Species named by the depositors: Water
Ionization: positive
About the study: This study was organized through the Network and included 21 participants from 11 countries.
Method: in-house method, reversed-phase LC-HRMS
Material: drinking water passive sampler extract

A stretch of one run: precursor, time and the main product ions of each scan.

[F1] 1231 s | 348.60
{"mz_array": [159.1132,173.0965,107.0834,123.0769,157.0990,175.1100,109.0625,133.0976,211.1080,119.0822,195.1167,145.0974,121.0976,173.0928,131.0856,145.1008,175.1063,199.1139,157.0955,161.0938,329.1754,227.1066],
 "intensity_array": [999,828,815,779,768,751,740,728,728,713,708,687,676,675,671,670,651,650,641,635,619,616]}

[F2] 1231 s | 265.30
{"mz_array": [143.0819,157.1025,105.0693,119.0838,145.0991,157.0972,173.0928,131.0824,159.1149,133.0976,128.0589,171.1147,155.0837,159.0795,129.0665,129.0681,107.0834,183.1155,169.0988,199.1060,181.0997,185.0946],
 "intensity_array": [999,997,978,940,845,779,718,659,630,613,610,610,605,599,580,580,577,575,542,538,511,510]}

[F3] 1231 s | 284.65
{"mz_array": [119.0853,160.0584,145.1008,145.0974,157.1008,157.0972,187.1075,119.0822,133.1009,171.1111,133.0960,132.0631,105.0679,175.1100,131.0824,105.0650,185.0927,143.0853,147.1134,171.1147,107.0834,173.0983],
 "intensity_array": [999,917,903,857,815,814,803,801,742,728,722,699,683,675,663,662,659,642,640,638,634,625]}

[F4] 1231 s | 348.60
{"mz_array": [173.0909,119.0822,161.0956,135.0777,123.0785,157.0990,121.1007,187.1094,107.0834,145.0974,171.1147,211.1101,173.0946,131.0856,105.0679,143.0853,133.0976,149.0935,185.0965,331.1831,225.1223,333.1661],
 "intensity_array": [999,869,856,848,775,765,749,745,732,663,648,639,620,617,615,607,589,569,564,545,540,539]}

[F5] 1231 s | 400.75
{"mz_array": [161.0938,373.1842,383.1790,389.1629,133.0992,123.0769,389.1906,387.1742,135.0793,375.1476,145.0991,375.1856,137.0575,377.1707,377.1597,377.1897,399.1830,213.1261,211.1101,389.1851,107.0849,199.1100],
 "intensity_array": [999,804,737,726,705,699,697,696,664,663,650,628,618,593,581,578,577,574,573,568,556,546]}

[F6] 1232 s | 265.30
{"mz_array": [119.0807,131.0824,143.0819,105.0664,157.0990,185.0928,119.0838,141.0689,145.0991,169.0988,171.1129,133.0993,173.0928,159.1167,107.0849,91.0510,147.0793,159.1132,197.1300,135.0793,145.0940,128.0574],
 "intensity_array": [999,949,946,843,807,795,790,759,718,715,701,640,611,577,571,570,564,559,559,553,544,532]}

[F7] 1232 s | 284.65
{"mz_array": [105.0679,159.1132,119.0823,107.0835,145.0974,160.0585,133.0993,199.1080,119.0853,173.0947,121.0621,171.1166,131.0824,187.1114,143.0802,157.0973,143.0853,159.0778,121.1007,123.0785,109.0625,149.0953],
 "intensity_array": [999,987,922,837,817,792,768,752,727,726,683,677,654,635,633,615,606,576,573,567,567,567]}

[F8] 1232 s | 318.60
{"mz_array": [237.0901,313.1429,313.1379,255.1001,171.1148,143.0836,119.0807,93.0688,183.1155,55.0523,175.1101,131.0808,145.0991,255.1046,119.0838,159.1132,187.1114,161.0938,209.1320,157.1026,133.0977,225.1223],
 "intensity_array": [999,889,714,550,464,456,447,446,431,399,367,356,348,339,338,335,325,321,316,316,313,307]}

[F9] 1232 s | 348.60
{"mz_array": [157.0973,109.0610,133.0993,173.0928,105.0664,105.0693,161.0921,119.0823,161.0956,107.0835,107.0864,159.1132,145.0991,93.0688,147.0793,143.0853,171.1166,183.1117,185.0909,173.0984,119.0853,213.1261],
 "intensity_array": [999,818,792,791,791,771,755,748,731,728,724,719,711,710,690,665,650,633,632,631,620,613]}

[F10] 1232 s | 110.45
{"mz_array": [55.9339,58.0642,81.9368,57.9338,72.9357,59.0709,56.9400,77.0371,91.0537,62.9278,77.0396,59.9296,65.0367,51.0216,79.0525,71.9297,71.9273,105.0664,79.0550,80.0480,55.0533,67.0549],
 "intensity_array": [999,963,949,503,402,269,197,190,175,173,140,138,104,97,96,91,87,69,66,65,60,58]}

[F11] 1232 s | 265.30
{"mz_array": [105.0664,157.0973,119.0838,105.0693,107.0835,145.0991,143.0836,157.1008,131.0856,171.1129,117.0671,131.0824,159.1132,129.0682,119.0869,91.0537,173.0928,145.0957,183.1155,173.1298,133.0977,155.0802],
 "intensity_array": [999,997,976,797,761,747,723,721,685,663,657,643,620,611,602,565,559,549,539,518,492,486]}

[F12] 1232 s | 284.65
{"mz_array": [145.1008,105.0679,119.0807,187.1114,107.0849,157.0990,143.0836,131.0856,119.0838,119.0869,131.0824,160.0567,171.1129,160.0602,175.1082,147.0776,132.0631,159.1114,161.0938,133.0977,157.1043,81.0686],
 "intensity_array": [999,963,863,828,811,759,738,725,715,705,701,685,680,679,678,659,640,617,612,610,598,570]}

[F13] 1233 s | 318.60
{"mz_array": [237.0879,313.1429,237.0922,199.1080,157.1008,255.0956,239.1025,157.0973,145.0991,119.0823,173.0928,107.0835,143.0836,173.0984,314.1448,313.1553,105.0693,147.0793,315.1534,159.1132,131.0808,135.0777],
 "intensity_array": [999,996,869,646,593,537,527,522,517,508,497,479,470,468,463,458,454,453,452,447,430,426]}

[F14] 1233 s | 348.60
{"mz_array": [107.0835,183.1136,105.0679,161.0938,173.0965,145.0974,147.0810,157.1008,135.0777,123.0801,123.0754,213.1261,157.0955,171.1166,229.1189,145.1025,199.1080,119.0838,227.1405,133.0993,197.1300,199.1457],
 "intensity_array": [999,973,944,932,930,905,897,889,874,866,849,844,825,824,780,779,777,762,753,750,750,749]}

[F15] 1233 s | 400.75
{"mz_array": [135.0793,389.1796,161.0938,387.1743,169.0988,177.0867,159.1150,389.1990,123.0770,145.0991,205.1315,373.1924,109.0639,107.0835,389.1907,387.1466,391.1707,179.1139,375.1748,135.0761,119.0853,387.1826],
 "intensity_array": [999,964,902,844,839,779,771,761,752,736,735,729,726,698,697,678,678,677,653,650,648,648]}

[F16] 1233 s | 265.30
{"mz_array": [157.0991,119.0854,143.0820,105.0694,133.0993,145.0992,159.1150,131.0857,107.0850,131.0824,155.0838,171.1130,169.1025,187.1095,173.0966,169.0989,173.0929,169.0952,187.1057,171.1167,189.1255,142.0745],
 "intensity_array": [999,896,896,852,810,788,779,777,689,683,645,601,595,588,586,579,563,556,553,550,550,543]}

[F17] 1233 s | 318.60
{"mz_array": [237.0902,313.1430,313.1380,255.0980,313.1330,159.1133,105.0694,157.0991,119.0808,237.0945,171.1149,135.0778,119.0838,255.1025,143.0837,315.1560,199.1121,131.0824,145.0975,161.0921,313.1529,213.1221],
 "intensity_array": [999,945,818,808,768,690,685,683,682,644,620,612,583,578,523,519,517,496,494,494,489,485]}

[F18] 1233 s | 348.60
{"mz_array": [119.0854,173.0929,169.1007,157.0991,133.0993,171.1112,161.0939,197.1281,169.0971,187.1095,135.0794,131.0824,119.0808,143.0820,105.0665,123.0786,159.1150,143.0853,171.1149,195.1129,107.0835,329.1706],
 "intensity_array": [999,988,939,870,859,856,770,770,753,738,734,732,731,723,715,707,696,682,678,677,669,660]}

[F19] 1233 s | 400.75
{"mz_array": [135.0778,387.1772,123.0801,399.1804,205.1276,373.1817,205.1336,107.0850,381.1648,121.0992,387.1882,145.0992,123.0770,173.0910,161.0957,147.0828,159.0796,179.1177,374.2429,389.1881,173.0966,119.0823],
 "intensity_array": [999,968,880,870,855,848,845,838,819,814,807,791,784,774,770,767,758,757,748,748,746,742]}

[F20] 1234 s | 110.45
{"mz_array": [55.9339,81.9368,58.0642,72.9370,57.9338,59.0720,56.9411,77.0372,62.9278,59.9286,91.0524,65.0378,80.0480,71.9297,51.0216,79.0525,79.9413,67.0526,64.9258,55.0544,53.0377,105.0679],
 "intensity_array": [999,927,923,439,337,287,173,162,148,146,145,93,83,80,74,69,63,56,56,54,50,49]}

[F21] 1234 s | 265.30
{"mz_array": [105.0679,145.0992,145.1026,131.0808,119.0823,169.0971,143.0837,157.1008,131.0857,129.0666,107.0821,133.0993,159.1150,171.1149,159.1115,91.0537,159.0778,157.0956,155.0838,199.1101,142.0712,183.1118],
 "intensity_array": [999,819,671,669,623,597,586,584,547,532,525,525,500,478,460,455,444,431,428,423,421,418]}

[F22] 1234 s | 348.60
{"mz_array": [119.0854,107.0835,187.1095,145.0992,157.0991,157.0956,133.1010,105.0679,159.1168,135.0778,173.0929,161.0921,197.1301,171.1149,185.0928,161.0957,189.0908,225.1287,331.1475,211.1122,183.1156,109.0640],
 "intensity_array": [999,785,654,649,645,644,634,624,616,614,610,601,576,570,566,544,530,527,522,512,508,507]}

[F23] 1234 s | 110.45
{"mz_array": [55.9339,58.0642,81.9368,57.9338,72.9357,59.0720,77.0371,62.9267,56.9411,59.9296,65.0378,91.0524,59.9275,79.0537,71.9285,51.0216,67.0526,80.0505,105.0650,67.9326,79.0500,80.0467],
 "intensity_array": [999,986,971,502,414,243,199,166,163,152,139,134,124,99,97,89,72,71,68,66,66,62]}

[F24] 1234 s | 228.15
{"mz_array": [119.0838,105.0693,91.0524,129.0682,131.0824,93.0688,145.0991,143.0819,157.1008,131.0856,128.0589,117.0656,157.0973,159.1150,142.0761,129.0714,128.0621,107.0849,141.0655,133.0993,141.0689,142.0728],
 "intensity_array": [999,961,762,761,731,674,673,600,584,580,534,527,521,511,491,482,458,457,456,454,441,440]}

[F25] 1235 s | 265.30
{"mz_array": [145.1008,105.0679,131.0840,157.0990,145.0957,129.0666,143.0819,119.0823,143.0870,157.1026,91.0524,155.0855,173.0928,171.1129,133.0977,159.1132,107.0820,173.0965,213.1261,107.0849,159.0778,169.0970],
 "intensity_array": [999,967,943,924,898,885,839,818,802,753,712,682,658,636,632,619,602,601,549,545,540,536]}

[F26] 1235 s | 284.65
{"mz_array": [119.0823,133.0993,105.0693,131.0840,157.0990,132.0631,161.0939,105.0664,107.0820,145.0957,145.1025,159.1132,171.1166,131.0808,171.1129,173.0947,121.0976,147.0793,183.1155,160.0602,129.0666,135.0761],
 "intensity_array": [999,937,854,810,807,769,747,744,740,694,690,664,630,617,615,597,594,592,586,568,554,552]}

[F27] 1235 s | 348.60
{"mz_array": [119.0838,171.1111,185.1310,173.0965,227.1405,225.1265,157.1026,119.0807,209.1280,199.1080,159.0778,239.1395,107.0820,121.0992,105.0664,105.0693,133.0993,157.0990,225.1223,145.1008,143.0819,123.0785],
 "intensity_array": [999,999,854,844,837,835,815,773,756,754,748,738,736,734,718,701,693,688,683,682,669,666]}

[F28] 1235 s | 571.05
{"mz_array": [521.2878,521.2782,485.3099,517.2090,521.2686,521.3006,523.2802,541.2360,522.2852,545.2378,543.2465,517.2473,555.2357,517.1739,179.1083,531.2005,533.2247,522.2947,545.2706,513.2066,539.2260,525.2089],
 "intensity_array": [999,854,492,455,447,445,437,429,420,416,412,396,383,378,373,371,368,360,356,353,344,338]}

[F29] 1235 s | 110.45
{"mz_array": [55.9328,58.0642,81.9368,57.9338,72.9357,59.0709,59.0731,56.9400,77.0371,62.9278,56.9421,59.9286,91.0537,65.0367,71.9273,55.0533,77.0408,80.0480,79.0537,51.0216,51.0236,53.9371],
 "intensity_array": [999,977,972,438,419,307,269,199,195,173,166,141,125,107,93,93,83,81,81,76,73,58]}

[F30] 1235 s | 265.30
{"mz_array": [105.0679,119.0853,145.1008,131.0824,157.0955,171.1166,157.0990,145.0957,143.0819,171.1129,157.1026,159.1167,142.0761,155.0802,133.0977,159.0778,187.1094,161.0956,199.1140,129.0682,185.1310,183.1117],
 "intensity_array": [999,925,923,807,756,755,751,750,697,665,641,603,590,584,581,574,571,567,561,559,542,531]}
